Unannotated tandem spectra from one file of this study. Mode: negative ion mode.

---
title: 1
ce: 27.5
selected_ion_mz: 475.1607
ms2:
  59.0125: 49
  71.0126: 31
  85.0284: 9
  89.0232: 26
  93.0333: 12
  101.0232: 12
  109.0284: 20
  113.0234: 11
  119.0338: 14
  121.0284: 30
  130.0414: 5
  131.0495: 8
  145.0652: 6
  173.0601: 7
  179.0550: 6
  193.0502: 5
  265.0869: 100
  266.0897: 8
  277.0868: 61
  295.0967: 17
  445.1513: 7
  457.1515: 9

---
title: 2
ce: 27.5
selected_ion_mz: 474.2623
ms2:
  78.9578: 100
  96.9684: 8
  152.9949: 16
  171.0055: 15
  474.2622: 52

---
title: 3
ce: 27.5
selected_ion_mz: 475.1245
ms2:
  59.0125: 27
  71.0125: 14
  73.0283: 5
  85.0283: 15
  89.0232: 6
  93.0333: 39
  101.0232: 11
  111.0076: 18
  113.0232: 7
  121.0285: 6
  134.0363: 62
  137.0234: 64
  149.0599: 22
  173.0081: 5
  178.0262: 47
  193.0499: 100
  194.0532: 5
  265.0873: 8
  281.0666: 45
  475.1243: 81

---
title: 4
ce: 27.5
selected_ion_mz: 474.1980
ms2:
  72.0079: 8
  72.9918: 9
  75.0075: 9
  147.0453: 26
  147.0654: 100
  164.0709: 79

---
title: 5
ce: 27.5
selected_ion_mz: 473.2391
ms2:
  59.0125: 100
  305.1759: 4

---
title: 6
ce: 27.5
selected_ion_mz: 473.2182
ms2:
  59.0125: 100
  78.9579: 5

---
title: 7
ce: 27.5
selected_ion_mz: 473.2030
ms2:
  57.0332: 98
  59.0125: 49
  71.0126: 23
  72.9917: 6
  73.0283: 17
  75.0073: 9
  83.0126: 8
  85.0282: 7
  89.0232: 7
  99.0440: 60
  101.0232: 38
  113.0233: 7
  123.0442: 13
  125.0234: 35
  125.0963: 5
  143.0343: 5
  147.0652: 27
  161.0447: 10
  167.1069: 100
  168.1105: 5
  209.1179: 5
  323.0980: 7

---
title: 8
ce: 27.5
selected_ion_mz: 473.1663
ms2:
  59.0125: 100
  71.0125: 65
  72.9918: 8
  73.0617: 5
  82.0425: 5
  85.0284: 10
  89.0232: 64
  96.9587: 9
  97.9381: 5
  101.0231: 31
  113.0232: 34
  119.0342: 34
  143.0338: 11
  161.0449: 15
  179.0555: 77
  239.0666: 6

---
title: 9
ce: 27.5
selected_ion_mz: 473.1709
ms2:
  68.0241: 100
  78.9578: 23
  152.9950: 4
  171.0058: 4
  250.0021: 6
  262.1558: 5

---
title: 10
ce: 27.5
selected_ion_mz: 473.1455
ms2:
  58.0045: 5
  59.0125: 100
  71.0126: 70
  72.9919: 18
  73.0283: 5
  85.0282: 18
  89.0232: 79
  93.0335: 17
  95.0129: 5
  101.0232: 37
  113.0233: 39
  119.0340: 30
  119.0495: 20
  131.0339: 8
  143.0342: 7
  143.0498: 6
  179.0554: 9
  193.0352: 32
  249.0918: 94
  250.0954: 7
  281.0826: 14
  293.0815: 28

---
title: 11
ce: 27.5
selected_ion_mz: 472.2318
ms2:
  59.0125: 31
  78.9578: 17
  127.1120: 7
  152.9949: 5
  173.1176: 100
  224.0684: 5
  398.1948: 65

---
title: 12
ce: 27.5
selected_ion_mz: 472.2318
ms2:
  59.0126: 27
  71.0126: 6
  78.9578: 7
  101.0233: 5
  127.1119: 5
  171.1021: 5
  173.1175: 100
  293.0820: 4
  398.1941: 34

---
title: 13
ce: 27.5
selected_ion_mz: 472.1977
ms2:
  59.0125: 4
  68.9968: 2
  85.0282: 2
  93.0334: 20
  111.0076: 8
  125.0232: 2
  173.0082: 3
  177.0423: 2
  190.0502: 17
  191.0578: 11
  204.0659: 11
  216.0659: 2
  217.0737: 3
  223.0476: 3
  300.1242: 4
  306.1346: 16
  318.1344: 38
  319.1378: 4
  412.1764: 24
  413.1788: 4
  454.1859: 2
  472.1973: 100

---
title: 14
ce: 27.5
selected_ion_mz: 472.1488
ms2:
  59.0125: 4
  68.0241: 65
  126.9946: 100

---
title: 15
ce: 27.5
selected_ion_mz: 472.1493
ms2:
  68.0241: 25
  126.9946: 100

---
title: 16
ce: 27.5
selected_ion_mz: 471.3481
ms2:
  57.0331: 1
  59.0125: 4
  61.9870: 1
  66.9899: 1
  70.9915: 1
  70.9948: 1
  71.0124: 2
  83.0488: 1
  89.0233: 2
  101.0227: 1
  152.9936: 1
  291.1958: 2
  301.9143: 1
  342.2159: 1
  383.9387: 1
  389.1638: 1
  409.3089: 1
  441.3376: 2
  453.3357: 2
  471.3528: 100

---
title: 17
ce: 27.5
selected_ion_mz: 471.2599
ms2:
  59.0125: 47
  61.9870: 5
  71.0126: 41
  85.0283: 4
  89.0232: 49
  101.0230: 13
  113.0233: 12
  119.0343: 11
  162.8381: 5
  164.8353: 5
  165.1277: 19
  179.0552: 12
  247.2065: 9
  273.1860: 6
  291.1966: 100
  292.1989: 11

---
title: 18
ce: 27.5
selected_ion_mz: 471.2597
ms2:
  58.0047: 4
  59.0125: 100
  71.0125: 53
  72.9919: 6
  85.0282: 12
  89.0231: 55
  101.0232: 33
  113.0233: 21
  119.0338: 29
  179.0555: 5
  229.1949: 6
  261.1856: 5
  273.1857: 40
  291.1965: 52
  292.2007: 5
  309.2066: 10
  471.2598: 63

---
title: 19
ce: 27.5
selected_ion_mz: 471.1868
ms2:
  59.0125: 100
  71.0125: 8
  85.0282: 4
  89.0231: 7
  101.0233: 6
  113.0232: 8
  161.1327: 11
  187.1120: 29
  205.1226: 39
  229.1231: 10
  249.1129: 8
  309.1342: 17

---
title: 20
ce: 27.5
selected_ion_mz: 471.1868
ms2:
  59.0125: 100
  71.0125: 7
  89.0232: 6
  101.0231: 5
  113.0234: 4
  161.1326: 8
  187.1122: 23
  205.1229: 43
  229.1227: 6
  249.1128: 10
  309.1342: 22

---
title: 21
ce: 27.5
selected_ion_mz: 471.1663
ms2:
  59.0125: 100
  71.0126: 36
  73.0282: 36
  83.0126: 13
  85.0283: 5
  89.0232: 10
  93.0335: 5
  101.0233: 36
  113.0233: 13
  119.0492: 16
  131.0343: 5
  145.0287: 8
  149.0445: 4
  161.0447: 7
  161.1330: 5
  163.0391: 11
  187.1125: 8
  205.1229: 15
  249.0918: 54
  250.0960: 4

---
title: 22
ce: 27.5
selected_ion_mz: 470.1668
ms2:
  57.0333: 72
  59.0125: 100
  69.9812: 29
  71.0126: 50
  73.0282: 19
  78.9575: 15
  83.0126: 11
  85.0283: 17
  89.0233: 19
  99.0440: 83
  101.0234: 49
  113.0231: 17
  114.9921: 8
  123.0443: 15
  125.0237: 37
  146.0599: 19
  152.9949: 10
  161.0448: 20
  179.0552: 15
  258.1135: 8
  290.1028: 12
  308.1133: 10

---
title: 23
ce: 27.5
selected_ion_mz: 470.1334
ms2:
  59.0125: 26
  68.0241: 100
  71.0125: 35
  85.0283: 4
  87.0076: 5
  87.0439: 4
  89.0232: 13
  101.0233: 9
  113.0233: 6
  117.0547: 18
  119.0339: 6
  126.9946: 68
  150.0663: 5
  470.1334: 9

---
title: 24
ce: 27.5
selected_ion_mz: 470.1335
ms2:
  59.0125: 27
  68.0241: 100
  71.0125: 34
  85.0282: 4
  87.0075: 5
  87.0439: 4
  89.0232: 13
  101.0232: 9
  113.0233: 7
  117.0546: 18
  119.0339: 6
  126.9945: 66
  150.0663: 5
  470.1329: 9

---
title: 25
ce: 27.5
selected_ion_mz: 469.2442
ms2:
  99.0075: 10
  163.1118: 5
  181.1227: 19
  199.1332: 11
  207.1020: 23
  225.1127: 41
  243.1234: 100
  244.1268: 6
  469.2440: 17

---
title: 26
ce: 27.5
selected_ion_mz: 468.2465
ms2:
  58.0286: 4
  73.0395: 5
  78.9578: 18
  87.0550: 7
  98.0235: 6
  114.0550: 58
  122.9845: 5
  125.0962: 5
  126.0663: 8
  129.0658: 9
  144.0769: 34
  152.9949: 12
  155.1181: 4
  168.0768: 18
  183.1133: 6
  186.0877: 60
  243.1238: 9
  254.1872: 7
  311.2097: 4
  353.1842: 4
  383.1474: 4
  468.2476: 100

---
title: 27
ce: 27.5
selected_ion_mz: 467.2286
ms2:
  59.0126: 22
  71.0126: 36
  72.9918: 8
  73.0282: 9
  75.0077: 27
  78.9577: 15
  83.0125: 6
  85.0282: 9
  89.0231: 14
  101.0233: 20
  113.0232: 10
  125.0961: 7
  135.0294: 20
  152.9949: 17
  161.0450: 8
  174.0163: 100
  187.0972: 6
  275.2020: 18
  277.2171: 8
  331.1917: 13
  347.1859: 22
  349.2025: 8

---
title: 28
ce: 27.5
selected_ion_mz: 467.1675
ms2:
  57.0333: 24
  59.0126: 42
  71.0127: 17
  78.9578: 26
  99.0440: 21
  101.0234: 13
  114.0552: 36
  134.0363: 20
  135.0444: 14
  144.0770: 22
  152.9949: 10
  160.0636: 22
  161.0712: 71
  168.0775: 13
  175.0874: 41
  186.0874: 36
  189.0664: 100
  201.1018: 11
  203.0820: 37
  229.0975: 23
  305.1142: 60
  323.1249: 97

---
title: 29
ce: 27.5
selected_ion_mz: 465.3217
ms2:
  69.9367: 6
  171.1018: 61
  181.1225: 7
  293.2121: 24
  311.2227: 100
  312.2257: 11
  447.3119: 8

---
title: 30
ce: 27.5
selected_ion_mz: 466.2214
ms2:
  57.0332: 24
  59.0125: 7
  78.9578: 27
  85.0282: 6
  99.0442: 9
  101.0233: 6
  111.0805: 8
  145.0762: 22
  152.9949: 9
  165.1276: 100
  183.1382: 18
  188.0821: 14
  196.0374: 7
  209.1180: 9
  214.0980: 11
  227.1281: 18
  241.1439: 6
  256.1090: 6
  269.1758: 25
  304.1311: 8
  322.1411: 20
  466.2211: 29

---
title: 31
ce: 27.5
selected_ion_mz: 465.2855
ms2:
  57.0332: 7
  59.0125: 22
  71.0125: 82
  73.0282: 10
  83.0126: 7
  85.0282: 59
  87.0075: 5
  89.0232: 18
  95.0126: 19
  99.0076: 6
  101.0232: 18
  113.0233: 100
  119.0339: 5
  161.0446: 5
  465.2852: 10

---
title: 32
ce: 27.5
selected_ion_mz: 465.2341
ms2:
  59.0125: 5
  101.0232: 5
  211.1334: 7
  229.1440: 100
  230.1473: 6
  253.0926: 24

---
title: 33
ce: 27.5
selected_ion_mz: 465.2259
ms2:
  78.9578: 58
  96.9590: 9
  96.9683: 6
  152.9949: 100
  465.2240: 19

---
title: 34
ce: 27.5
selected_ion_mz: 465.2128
ms2:
  71.0125: 9
  85.0281: 4
  93.0333: 5
  101.0233: 5
  113.0233: 5
  121.0284: 41
  122.0363: 100
  133.0495: 6
  152.9948: 5
  154.0264: 5

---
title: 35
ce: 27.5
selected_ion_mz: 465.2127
ms2:
  71.0126: 5
  135.0441: 53
  136.0528: 4
  161.0447: 4
  164.0471: 9
  174.0678: 21
  175.0756: 5
  189.0914: 5
  258.1623: 100
  259.1693: 40
  284.0898: 5
  301.1812: 5
  421.2232: 12
  465.2133: 5

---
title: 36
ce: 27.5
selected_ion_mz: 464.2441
ms2:
  59.0125: 5
  71.0125: 15
  73.0281: 2
  78.9577: 6
  85.0282: 11
  89.0232: 3
  93.0333: 19
  95.0126: 3
  101.0232: 4
  113.0232: 17
  133.0493: 2
  152.9950: 4
  220.1343: 3
  290.1181: 2
  322.1808: 3
  326.1761: 2
  340.1916: 3
  345.1377: 7
  416.2232: 10
  428.2225: 10
  446.2332: 6
  464.2440: 100

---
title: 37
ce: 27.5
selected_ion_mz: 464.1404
ms2:
  59.0126: 30
  60.0158: 5
  61.0167: 5
  61.9870: 100
  72.9918: 8
  75.0075: 5
  133.0496: 74
  134.0531: 34
  135.0541: 26
  136.0572: 9

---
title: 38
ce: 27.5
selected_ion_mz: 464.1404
ms2:
  59.0125: 41
  60.0158: 5
  61.0166: 7
  61.9870: 92
  72.9917: 11
  75.0074: 8
  125.0233: 8
  133.0495: 100
  134.0530: 45
  135.0540: 41
  136.0576: 11
  187.0238: 7

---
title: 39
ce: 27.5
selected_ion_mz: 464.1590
ms2:
  59.0125: 6
  101.0596: 100
  108.0191: 4
  126.9946: 10
  224.1036: 4
  240.0987: 20

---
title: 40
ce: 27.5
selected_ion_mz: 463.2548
ms2:
  59.0125: 41
  71.0125: 29
  72.9918: 8
  73.0283: 10
  75.0074: 38
  85.0283: 32
  89.0232: 10
  101.0232: 26
  111.0077: 19
  113.0234: 10
  137.0233: 9
  156.9688: 31
  161.0446: 14
  191.0189: 12
  199.1333: 9
  209.1183: 18
  227.1279: 14
  258.0661: 10
  281.0664: 9
  417.2489: 43
  433.2075: 13
  463.2600: 100

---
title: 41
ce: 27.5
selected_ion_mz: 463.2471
ms2:
  59.0125: 6
  78.9578: 23
  110.9842: 10
  152.9949: 17
  167.0106: 8
  171.1013: 7
  185.0212: 6
  195.1382: 19
  277.2172: 25
  295.2279: 100
  296.2307: 5
  463.2493: 22

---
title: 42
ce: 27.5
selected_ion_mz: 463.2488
ms2:
  145.0285: 11
  150.0313: 4
  177.0185: 10
  178.0261: 4
  227.0707: 6
  241.0503: 3
  242.0576: 3
  255.0659: 64
  256.0730: 21
  267.0652: 4
  269.0815: 9
  463.2488: 100

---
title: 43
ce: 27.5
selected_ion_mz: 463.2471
ms2:
  78.9578: 25
  110.9841: 19
  167.0106: 19
  185.0213: 5
  195.1384: 20
  277.2172: 17
  295.2278: 100
  296.2312: 10
  463.2466: 48

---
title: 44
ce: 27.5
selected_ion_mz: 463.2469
ms2:
  78.9577: 10
  110.9843: 6
  152.9948: 4
  185.0213: 6
  195.1385: 15
  277.2173: 15
  295.2279: 100
  296.2313: 6
  463.2475: 15

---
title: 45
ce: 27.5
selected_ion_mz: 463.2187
ms2:
  59.0125: 26
  71.0125: 9
  83.0490: 5
  85.0282: 4
  89.0232: 8
  101.0232: 8
  163.1120: 4
  199.1331: 5
  209.1177: 100
  210.1211: 7
  227.1283: 30
  253.0927: 15
  463.2173: 8

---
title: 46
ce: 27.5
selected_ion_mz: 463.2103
ms2:
  78.9578: 68
  96.9684: 7
  152.9950: 100
  171.0056: 9
  463.2112: 22

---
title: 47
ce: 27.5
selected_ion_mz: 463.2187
ms2:
  59.0125: 5
  83.0490: 4
  101.0233: 5
  209.1177: 100
  210.1211: 7
  227.1284: 21
  253.0925: 13
  255.0295: 4
  271.0246: 5
  300.0271: 8
  301.0344: 5

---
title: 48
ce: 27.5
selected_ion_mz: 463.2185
ms2:
  59.0125: 5
  209.1176: 100
  210.1211: 7
  227.1284: 19
  253.0925: 15

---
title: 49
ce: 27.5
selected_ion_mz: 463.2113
ms2:
  78.9578: 75
  96.9683: 6
  152.9949: 100
  463.2086: 17

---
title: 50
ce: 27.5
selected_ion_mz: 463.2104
ms2:
  78.9578: 51
  96.9685: 6
  152.9949: 100
  171.0055: 4
  463.2099: 13

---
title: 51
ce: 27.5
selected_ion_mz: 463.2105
ms2:
  78.9578: 59
  96.9684: 7
  152.9950: 100
  171.0059: 5
  463.2103: 16

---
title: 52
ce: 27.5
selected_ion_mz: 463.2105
ms2:
  78.9578: 75
  96.9685: 5
  152.9950: 100
  463.2106: 23

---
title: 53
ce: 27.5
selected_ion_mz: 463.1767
ms2:
  59.0125: 6
  78.9578: 12
  93.0334: 6
  96.9590: 6
  107.0491: 12
  121.0286: 28
  134.0365: 31
  135.0442: 35
  147.0809: 7
  152.9950: 16
  159.0445: 6
  160.0522: 31
  165.0550: 8
  175.0760: 6
  183.1384: 21
  210.0678: 6
  239.0713: 22
  279.1027: 7
  385.1457: 10
  397.1450: 9
  415.1554: 100
  416.1587: 10

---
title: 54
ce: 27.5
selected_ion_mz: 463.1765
ms2:
  78.9579: 7
  93.0335: 8
  107.0492: 9
  121.0285: 23
  134.0364: 27
  135.0443: 36
  147.0807: 5
  152.9950: 10
  160.0522: 31
  165.0548: 10
  175.0756: 7
  183.1384: 15
  211.0755: 5
  213.1491: 10
  227.1282: 6
  239.0709: 20
  267.1024: 5
  279.1030: 8
  385.1437: 7
  397.1451: 9
  415.1550: 100
  416.1592: 11

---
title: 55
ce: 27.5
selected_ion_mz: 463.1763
ms2:
  57.0332: 56
  59.0126: 68
  71.0126: 54
  73.0283: 18
  85.0283: 18
  89.0232: 44
  93.0334: 15
  99.0440: 36
  101.0233: 49
  113.0233: 18
  121.0284: 55
  123.0441: 17
  125.0235: 18
  161.0449: 27
  209.1179: 16
  355.1347: 22
  367.1339: 60
  397.1449: 19
  415.1572: 19
  427.1586: 16
  433.1666: 53
  445.1657: 100

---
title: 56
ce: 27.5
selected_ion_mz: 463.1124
ms2:
  78.9577: 37
  110.9840: 4
  149.0000: 34
  152.9950: 16
  171.1017: 11
  194.9879: 100
  277.2172: 17
  295.2277: 58
  463.1121: 68

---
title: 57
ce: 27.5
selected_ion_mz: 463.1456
ms2:
  57.0332: 100
  59.0125: 96
  71.0125: 52
  73.0282: 33
  83.0126: 15
  85.0283: 14
  89.0231: 38
  93.0333: 11
  99.0439: 53
  101.0232: 64
  113.0232: 22
  119.0337: 12
  121.0284: 73
  123.0440: 25
  125.0233: 26
  161.0448: 44
  179.0552: 11
  209.1176: 46
  227.1284: 16
  271.0251: 14
  300.0276: 18
  301.0343: 11

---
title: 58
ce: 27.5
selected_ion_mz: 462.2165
ms2:
  59.0124: 8
  101.0596: 57
  126.9946: 52
  133.0496: 16
  134.0529: 5
  250.1558: 100
  251.1592: 7

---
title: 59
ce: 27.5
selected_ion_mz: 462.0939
ms2:
  59.0125: 64
  68.0241: 57
  75.0075: 10
  78.9578: 10
  98.9166: 8
  126.9940: 13
  133.0496: 100
  134.0532: 18
  217.0022: 13
  220.8607: 9
  225.1142: 8
  351.9593: 9

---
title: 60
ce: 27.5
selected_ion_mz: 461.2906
ms2:
  125.0598: 4
  133.0495: 9
  151.0391: 7
  221.0811: 6
  235.0970: 100
  236.1027: 11
  333.1703: 7
  461.2905: 92

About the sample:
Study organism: Cucurbita moschata
Instrument: Q Exactive
Project: Reference metabolome of Cucurbita moschata, several tissues, redundant spectra removed
